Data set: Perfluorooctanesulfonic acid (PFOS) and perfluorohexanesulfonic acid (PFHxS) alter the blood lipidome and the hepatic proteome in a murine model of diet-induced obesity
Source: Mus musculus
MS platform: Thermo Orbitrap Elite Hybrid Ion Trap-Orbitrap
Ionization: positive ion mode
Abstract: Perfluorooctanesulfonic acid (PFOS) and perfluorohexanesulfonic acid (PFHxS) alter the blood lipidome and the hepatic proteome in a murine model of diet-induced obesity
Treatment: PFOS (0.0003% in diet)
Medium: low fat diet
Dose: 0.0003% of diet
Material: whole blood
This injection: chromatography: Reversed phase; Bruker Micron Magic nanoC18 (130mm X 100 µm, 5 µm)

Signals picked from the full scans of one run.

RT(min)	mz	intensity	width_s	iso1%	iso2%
40.18	707.454	2.6e3	11	-	-
40.18	354.627	1.2e3	30	-	-
40.23	407.201	1.4e4	12	23	-
40.23	471.097	4.9e3	33	30	19
40.23	663.426	3.7e3	12	-	-
40.23	395.102	3.4e3	62	-	-
40.23	702.498	1.3e3	9	-	-
40.28	619.400	3.0e3	14	-	-
40.28	537.148	9.4e2	21	-	-
40.33	667.174	3.7e3	69	62	-
40.33	575.375	3.0e3	15	-	-
40.33	451.164	1.4e3	52	-	-
40.33	354.337	1.3e3	87	-	-
40.33	354.813	9.6e2	33	-	-
40.38	531.348	2.8e3	14	-	-
40.38	434.087	1.9e3	24	-	-
40.38	727.458	1.7e3	16	-	-
40.38	648.430	1.4e3	11	-	-
40.38	378.222	1.1e3	38	-	-
40.38	469.099	1.1e3	24	-	-
40.38	397.310	1.1e3	77	-	-
40.38	379.299	9.8e2	19	-	-
40.43	453.140	8.5e3	49	23	15
40.43	443.298	3.0e3	13	-	-
40.43	487.323	2.4e3	13	-	-
40.43	565.333	2.1e3	13	-	-
40.43	523.114	2.1e3	58	-	-
40.43	560.378	1.9e3	16	-	-
40.43	604.404	1.8e3	16	-	-
40.43	661.450	1.5e3	9	-	-
40.43	355.396	1.1e3	32	-	-
40.43	722.504	1.0e3	11	-	-
40.43	595.583	9.8e2	54	-	-
40.43	515.123	9.4e2	20	-	-
40.47	639.406	3.8e3	18	37	-
40.47	564.107	3.5e3	13	-	-
40.47	522.117	3.1e3	16	-	-
40.47	433.256	2.7e3	15	-	-
40.47	683.432	2.4e3	18	-	-
40.47	399.272	2.2e3	13	-	-
40.47	415.321	2.0e3	18	-	-
40.47	521.307	1.9e3	13	-	-
40.47	573.398	1.9e3	18	-	-
40.47	389.230	1.8e3	15	-	-
40.47	477.282	1.8e3	10	-	-
40.47	634.451	1.8e3	18	-	-
40.47	678.477	1.6e3	13	-	-
40.49	595.380	6.6e3	15	29	-
40.49	617.424	1.5e3	18	-	-
40.55	551.354	7.8e3	18	30	-
40.55	590.425	2.0e3	18	-	-
40.55	355.500	1.5e3	32	-	-
40.55	529.372	1.5e3	24	-	-
40.55	546.398	1.3e3	18	-	-
40.55	420.030	1.3e3	24	-	-
40.55	355.548	1.2e3	56	-	-
40.55	354.651	1.1e3	16	-	-
40.58	507.328	8.1e3	17	28	-
40.58	441.321	1.7e3	29	-	-
40.64	419.277	1.1e4	18	23	-
40.64	463.303	8.1e3	18	34	-
40.64	425.215	4.6e3	10	-	-
40.64	375.250	4.2e3	18	-	-
40.64	595.135	4.0e3	41	-	-
40.64	597.132	1.5e3	52	-	-
40.64	485.347	1.5e3	13	-	-
40.64	405.961	1.1e3	68	-	-
40.64	354.692	9.8e2	24	-	-
40.69	354.604	1.5e3	16	-	-
40.71	354.741	1.3e3	51	-	-
40.76	398.082	1.1e3	19	-	-
40.81	354.713	1.1e3	26	-	-
40.85	355.595	1.4e3	23	-	-
40.87	354.768	1.5e3	29	-	-
40.87	354.550	1.3e3	25	-	-
40.87	354.563	9.9e2	26	-	-
40.91	383.141	1.3e4	11	26	-
40.91	354.787	9.9e2	60	-	-
40.91	355.625	9.6e2	23	-	-
40.95	760.199	2.9e4	40	74	53
40.95	1262.322	2.6e4	12	-	-
40.95	707.167	2.2e4	37	69	44
40.95	832.238	2.1e4	37	73	60
40.95	651.143	2.1e4	35	-	-
40.95	1147.324	1.8e4	12	94	65
40.95	496.200	1.6e4	12	27	-
40.95	1146.323	1.6e4	12	-	-
40.95	637.145	1.5e4	33	-	-
40.95	998.286	1.5e4	12	67	59
40.95	1152.279	1.4e4	12	72	71
40.95	874.199	1.3e4	12	-	-
40.95	948.218	1.3e4	21	-	-
40.95	781.186	1.3e4	12	-	-
40.95	725.162	1.2e4	12	-	-
40.95	1151.277	1.2e4	25	-	-
40.95	636.128	1.2e4	40	-	-
40.95	924.268	1.1e4	12	79	66
40.95	947.217	1.1e4	12	-	-
40.95	1221.342	1.1e4	12	75	61
40.95	929.223	1.0e4	25	73	65
40.95	1072.305	1.0e4	12	87	82
40.95	702.212	9.6e3	43	66	44
40.95	1021.237	9.4e3	12	83	77
40.95	766.155	8.8e3	12	78	32
40.95	1078.261	8.0e3	12	-	-
40.95	1220.343	7.8e3	12	-	-
40.95	1095.256	7.3e3	12	110	82
40.95	556.171	7.2e3	33	-	-
40.95	1003.242	7.2e3	29	-	-
40.95	639.071	7.1e3	12	-	-
40.95	1043.263	6.6e3	29	-	-
40.95	1227.297	6.5e3	17	-	-
40.95	1077.260	6.4e3	33	-	-
40.95	355.335	6.2e3	15	-	-
40.95	982.254	6.1e3	19	85	50
40.95	1225.297	6.0e3	19	-	-
40.95	787.603	5.6e3	43	-	-
40.95	950.216	5.4e3	17	-	-
40.95	777.231	5.4e3	12	-	-
40.95	1334.342	5.4e3	25	101	-
40.95	788.615	5.1e3	43	-	-
40.95	711.145	4.9e3	12	-	-
40.95	783.165	4.8e3	26	69	-
40.95	354.663	4.7e3	34	-	-
40.95	1005.241	4.7e3	29	80	-
40.95	354.803	4.5e3	20	-	-
40.95	473.344	4.3e3	15	-	-
40.95	361.060	4.3e3	19	-	-
40.95	821.207	4.2e3	41	-	-
40.95	355.474	3.9e3	40	-	-
40.95	419.201	3.8e3	11	-	-
40.95	712.110	3.8e3	26	-	-
40.95	562.109	3.8e3	13	-	-
40.95	449.121	3.7e3	19	-	-
40.95	414.057	3.6e3	19	-	-
40.95	552.018	3.4e3	12	-	-
40.95	355.483	3.3e3	61	-	-
40.95	759.572	3.2e3	13	-	-
40.95	877.177	3.1e3	36	-	-
40.95	376.095	3.0e3	12	-	-
40.95	603.534	2.9e3	40	-	-
40.95	906.257	2.7e3	32	-	-
40.95	908.236	2.6e3	32	-	-
40.95	766.536	2.5e3	40	-	-
40.95	355.417	2.5e3	41	-	-
40.95	575.104	2.4e3	11	-	-
40.95	355.567	2.3e3	19	-	-
40.95	354.676	2.2e3	16	-	-
40.95	812.611	2.2e3	34	-	-
40.95	355.408	2.1e3	53	-	-
40.95	355.635	1.9e3	21	-	-
40.95	354.643	1.5e3	15	-	-
41.06	360.067	2.6e3	20	-	-
41.11	635.129	2.8e4	40	-	-
41.11	819.209	2.1e4	91	43	-
41.11	465.126	1.9e4	16	25	-
41.11	537.148	1.8e4	29	-	-
41.11	873.200	1.7e4	11	-	-
41.11	1042.263	1.5e4	29	-	-
41.11	433.089	1.4e4	93	-	-
41.11	743.191	1.4e4	40	-	-
41.11	709.147	1.4e4	25	55	-
41.11	354.192	1.3e4	26	33	-
41.11	668.175	1.1e4	23	-	-
41.11	652.144	1.1e4	26	-	-
41.11	776.230	9.9e3	37	-	-
41.11	875.197	9.3e3	19	-	-
41.11	449.113	9.0e3	29	18	-
41.11	653.139	8.9e3	25	33	-
41.11	949.217	8.9e3	19	-	-
41.11	637.124	8.5e3	40	29	-
41.11	368.992	8.2e3	19	-	-
41.11	1191.300	8.1e3	29	-	-
41.11	565.053	8.0e3	81	-	-
41.11	726.162	7.5e3	29	-	-
41.11	1004.242	7.2e3	29	-	-
41.11	782.186	6.8e3	40	73	37
41.11	711.110	6.6e3	19	-	-
41.11	638.143	6.5e3	19	-	-
41.11	727.142	5.9e3	31	-	-
41.11	784.584	5.9e3	37	-	-
41.11	354.703	5.8e3	19	-	-
41.11	355.506	5.6e3	11	-	-
41.11	1079.260	5.4e3	29	84	-
41.11	355.558	5.3e3	19	-	-
41.11	605.135	5.2e3	24	-	-
41.11	354.587	5.0e3	25	-	-
41.11	355.466	4.9e3	11	-	-
41.11	385.293	4.5e3	19	-	-
41.11	1228.297	4.4e3	30	-	-
41.11	711.126	4.3e3	19	-	-
41.11	713.089	4.2e3	46	-	-
41.11	801.160	4.2e3	20	-	-
41.11	1001.286	4.2e3	37	-	-
41.11	698.058	4.2e3	38	-	-
41.11	354.631	4.2e3	10	-	-
41.11	354.748	4.1e3	25	-	-
41.11	783.571	4.1e3	11	-	-
41.11	354.762	4.1e3	26	-	-
41.11	716.454	4.1e3	21	-	-
41.11	355.599	4.0e3	16	-	-
41.11	354.649	4.0e3	26	-	-
41.11	672.427	4.0e3	22	-	-
41.11	354.708	3.9e3	24	-	-
41.11	355.543	3.9e3	16	-	-
41.11	1333.344	3.8e3	26	-	-
41.11	640.070	3.8e3	16	-	-
41.11	520.339	3.8e3	28	-	-
41.11	354.735	3.7e3	25	-	-
41.11	355.551	3.7e3	16	-	-
41.11	762.590	3.6e3	31	-	-
41.11	1265.319	3.6e3	23	-	-
41.11	354.684	3.5e3	19	-	-
41.11	736.575	3.5e3	38	-	-
41.11	355.480	3.5e3	11	-	-
41.11	354.602	3.4e3	16	-	-
41.11	355.522	3.4e3	19	-	-
41.11	517.370	3.4e3	10	-	-
41.11	355.455	3.3e3	28	-	-
41.11	355.388	3.3e3	19	-	-
41.11	778.230	3.2e3	26	-	-
41.11	932.221	3.2e3	32	-	-
41.11	354.790	3.1e3	41	-	-
41.11	354.613	3.1e3	23	-	-
41.11	355.426	3.0e3	110	-	-
41.11	523.132	3.0e3	43	-	-
41.11	355.578	2.9e3	35	-	-
41.11	354.595	2.9e3	10	-	-
41.11	370.163	2.9e3	26	-	-
41.11	354.815	2.9e3	33	-	-
41.11	619.438	2.8e3	28	-	-
41.11	355.400	2.8e3	38	-	-
41.11	355.494	2.5e3	19	-	-
41.11	649.123	2.5e3	26	-	-
41.11	354.569	2.3e3	26	-	-
41.11	354.688	2.2e3	10	-	-
41.11	876.179	2.1e3	48	-	-
41.11	507.064	2.0e3	39	-	-
41.11	354.700	2.0e3	29	-	-
41.11	354.540	1.9e3	65	-	-
41.11	1170.275	1.9e3	29	-	-
41.11	561.396	1.8e3	10	-	-
41.11	570.546	1.7e3	33	-	-
41.11	355.382	1.7e3	42	-	-
41.22	554.174	2.4e4	29	33	-
41.22	595.135	2.0e4	23	38	22
41.22	667.174	1.5e4	25	-	-
41.22	447.099	1.5e4	38	28	-
41.22	653.123	1.2e4	45	-	-
41.22	389.112	1.1e4	37	24	-
41.22	1226.297	4.8e3	17	-	-
41.22	354.545	3.9e3	38	-	-
41.22	930.490	2.8e3	23	-	-
41.22	545.079	2.5e3	31	-	-
41.22	1224.341	2.3e3	30	-	-
41.22	355.346	1.5e3	54	-	-
41.29	744.191	5.0e3	81	-	-
41.29	355.445	2.9e3	154	-	-
41.29	355.342	2.1e3	41	-	-
41.29	354.552	2.0e3	31	-	-
41.35	360.062	1.7e4	37	12	-
41.35	754.617	1.1e3	21	-	-
41.42	449.096	3.8e3	43	-	-
41.42	354.591	2.6e3	24	-	-
41.42	355.360	2.3e3	107	-	-
41.42	354.780	1.9e3	53	-	-
41.42	353.268	1.8e3	33	-	-
41.42	355.626	1.5e3	102	-	-
41.42	603.157	1.5e3	33	-	-
41.45	405.221	7.9e3	11	-	-
41.45	354.808	4.9e3	33	-	-
41.45	354.677	3.9e3	14	36	-
41.45	354.337	3.6e3	50	40	-
41.45	433.065	3.4e3	33	-	-
41.45	355.515	3.0e3	24	-	-
41.45	354.621	2.9e3	74	-	-
41.45	354.721	2.9e3	40	-	-
41.45	355.373	2.8e3	31	-	-
41.45	355.460	2.6e3	61	-	-
41.45	355.356	2.5e3	10	-	-
41.45	453.219	2.3e3	63	-	-
41.45	409.115	2.3e3	24	-	-
41.45	460.197	2.3e3	11	-	-
41.45	439.203	2.1e3	37	-	-
41.45	355.807	2.0e3	26	-	-
41.45	563.107	1.9e3	15	-	-
41.45	471.097	1.8e3	15	-	-
41.45	428.739	1.7e3	27	-	-
41.45	399.326	1.5e3	66	-	-
41.45	355.593	1.4e3	15	-	-
41.45	369.337	1.3e3	24	-	-
41.45	443.068	1.3e3	10	-	-
41.45	591.552	1.3e3	38	-	-
41.45	531.102	1.2e3	15	-	-
41.45	437.341	1.0e3	27	-	-
41.49	395.063	2.1e3	20	-	-
41.54	354.773	2.2e3	26	-	-
41.64	355.411	2.7e3	74	-	-
41.64	473.344	2.2e3	16	-	-
41.64	517.370	1.6e3	9	-	-
41.64	354.573	1.2e3	14	-	-
41.69	595.135	7.4e3	22	44	-
41.69	525.179	5.2e3	11	-	-
41.69	354.710	2.0e3	53	-	-
41.74	581.241	1.8e4	11	33	-
41.74	385.293	4.8e3	10	-	-
41.74	354.803	2.7e3	43	-	-
41.74	478.997	2.5e3	46	-	-
41.74	354.725	2.3e3	20	-	-
41.74	355.584	2.2e3	83	-	-
41.74	567.050	1.9e3	53	-	-
41.74	384.951	1.9e3	38	-	-
41.74	355.603	1.9e3	50	-	-
41.74	356.335	1.7e3	87	-	-
41.74	589.960	1.6e3	72	-	-
41.74	745.191	1.5e3	30	-	-
41.74	355.642	1.5e3	34	-	-
41.74	437.176	1.0e3	23	-	-
41.81	462.213	2.8e3	41	-	-
41.81	354.673	2.2e3	18	-	-
41.81	355.610	1.5e3	28	-	-
41.81	551.503	1.4e3	67	-	-
41.86	468.144	1.9e4	18	23	-
41.86	421.217	3.2e3	34	-	-
41.86	355.523	1.9e3	53	-	-
41.86	370.085	1.8e3	84	-	-
41.86	354.566	1.7e3	31	-	-
41.91	367.992	2.1e4	46	-	-
41.91	382.045	8.2e3	44	25	-
41.91	654.124	4.4e3	41	-	-
41.91	1095.256	3.8e3	41	-	-
41.91	397.117	3.8e3	73	-	-
41.91	411.172	3.6e3	26	-	-
41.91	703.212	3.4e3	44	-	-
41.91	354.614	2.8e3	18	-	-
41.91	355.488	2.7e3	103	-	-
41.91	355.473	2.5e3	36	-	-
41.91	403.018	2.3e3	59	-	-
41.91	714.090	2.0e3	78	-	-
41.91	508.084	1.7e3	29	-	-
41.91	803.178	1.5e3	24	-	-
41.91	492.035	1.4e3	23	-	-
41.91	355.574	1.4e3	22	-	-
41.91	684.007	1.3e3	51	-	-
41.91	1294.364	1.3e3	19	-	-
41.99	554.175	8.2e3	31	-	-
41.99	420.993	6.0e3	44	21	-
41.99	355.333	4.8e3	55	-	-
41.99	433.047	3.7e3	91	-	-
41.99	575.411	2.7e3	39	-	-
41.99	355.369	2.7e3	29	-	-
41.99	354.768	2.2e3	43	-	-
41.99	476.039	1.5e3	83	-	-
41.99	771.078	1.4e3	30	-	-
41.99	545.401	1.3e3	36	-	-
41.99	355.650	1.2e3	46	-	-
41.99	1296.362	1.1e3	31	-	-
42.05	580.104	6.7e3	46	-	-
42.05	652.144	6.6e3	44	-	-
42.05	443.334	6.4e3	28	-	-
42.05	399.308	6.3e3	31	-	-
42.05	581.101	5.9e3	86	-	-
42.05	669.173	4.1e3	36	50	-
42.05	487.360	3.9e3	31	-	-
42.05	457.349	3.8e3	28	-	-
42.05	354.634	2.9e3	41	-	-
42.05	355.597	2.9e3	43	-	-
42.05	566.052	2.6e3	62	-	-
42.05	354.577	2.0e3	93	-	-
42.05	429.440	2.0e3	55	-	-
42.05	798.215	1.9e3	30	-	-
42.05	355.637	1.6e3	45	-	-
42.05	532.101	1.4e3	47	-	-
42.05	785.587	1.3e3	46	-	-
42.05	357.334	1.2e3	53	-	-
42.05	517.049	1.2e3	36	-	-
42.12	354.667	2.7e3	43	-	-
42.12	501.376	2.1e3	34	-	-
42.12	428.740	1.3e3	28	-	-
42.19	565.565	2.7e4	49	42	8
42.19	855.205	2.4e4	24	62	48
42.19	469.081	2.0e4	24	28	23
42.19	369.351	1.4e4	70	28	-
42.19	765.155	1.4e4	24	66	47
42.19	639.627	1.4e4	59	50	-
42.19	1151.280	7.3e3	31	-	-
42.19	360.066	4.6e3	41	-	-
42.19	595.583	4.5e3	44	-	-
42.19	783.166	4.2e3	44	57	50
42.19	1226.300	4.1e3	24	94	-
42.19	493.049	3.5e3	79	-	-
42.19	531.386	3.1e3	34	-	-
42.19	453.141	3.0e3	31	-	-
42.19	354.542	3.0e3	59	-	-
42.19	819.507	2.7e3	24	-	-
42.19	775.480	2.6e3	17	-	-
42.19	355.375	2.6e3	53	-	-
42.19	593.596	2.6e3	46	-	-
42.19	355.340	2.5e3	41	-	-
42.19	601.309	2.5e3	25	-	-
